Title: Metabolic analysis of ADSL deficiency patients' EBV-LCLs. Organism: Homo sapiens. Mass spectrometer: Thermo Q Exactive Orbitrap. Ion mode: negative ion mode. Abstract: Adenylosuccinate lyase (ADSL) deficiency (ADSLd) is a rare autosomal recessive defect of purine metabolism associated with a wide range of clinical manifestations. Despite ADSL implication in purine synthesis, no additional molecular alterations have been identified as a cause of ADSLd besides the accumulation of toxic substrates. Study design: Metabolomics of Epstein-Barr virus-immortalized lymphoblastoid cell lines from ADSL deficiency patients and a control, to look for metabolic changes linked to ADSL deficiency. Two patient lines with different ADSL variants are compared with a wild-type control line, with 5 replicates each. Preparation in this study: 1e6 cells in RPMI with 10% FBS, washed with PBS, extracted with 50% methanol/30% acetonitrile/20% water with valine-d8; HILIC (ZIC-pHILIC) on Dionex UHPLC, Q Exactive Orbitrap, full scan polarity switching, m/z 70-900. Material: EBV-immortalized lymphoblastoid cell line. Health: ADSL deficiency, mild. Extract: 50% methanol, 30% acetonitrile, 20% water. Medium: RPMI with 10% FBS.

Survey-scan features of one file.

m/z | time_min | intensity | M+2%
74.994 | 20.46 | 1.8e5 | -
87.009 | 20.49 | 2.8e5 | -
125.900 | 20.51 | 1.1e5 | -
147.030 | 20.53 | 1.5e5 | -
115.004 | 20.55 | 5.7e4 | -
73.030 | 20.59 | 3.5e5 | -
200.957 | 20.59 | 7.7e4 | -
129.092 | 20.61 | 4.7e5 | -
118.009 | 20.61 | 7.2e4 | -
193.072 | 20.63 | 1.1e5 | -
114.938 | 20.63 | 8.7e4 | -
191.056 | 20.66 | 7.7e4 | -
168.961 | 20.66 | 5.6e4 | -
194.952 | 20.66 | 5.0e4 | -
191.020 | 20.68 | 1.9e5 | -
175.061 | 20.68 | 1.5e5 | -
114.938 | 20.70 | 8.7e4 | -
102.056 | 20.72 | 5.6e5 | -
115.040 | 20.72 | 4.2e5 | -
125.900 | 20.72 | 1.1e5 | -
133.014 | 20.76 | 6.2e4 | -
73.030 | 20.78 | 3.5e5 | -
125.900 | 20.85 | 1.3e5 | -
203.056 | 20.85 | 4.8e4 | -
156.943 | 20.91 | 6.0e5 | -
102.056 | 20.91 | 5.7e5 | -
99.926 | 20.91 | 4.2e5 | -
114.934 | 20.91 | 3.8e5 | -
195.906 | 20.91 | 3.4e5 | -
192.911 | 20.91 | 1.2e5 | -
196.903 | 20.91 | 1.0e5 | -
144.916 | 20.91 | 7.9e4 | -
130.964 | 20.91 | 5.7e4 | -
114.938 | 20.93 | 8.6e4 | -
341.869 | 20.97 | 5.9e4 | -
95.980 | 21.02 | 2.7e5 | -
219.164 | 21.02 | 6.7e4 | -
146.966 | 21.04 | 3.4e5 | -
91.040 | 21.06 | 3.3e5 | -
102.056 | 21.08 | 5.3e5 | -
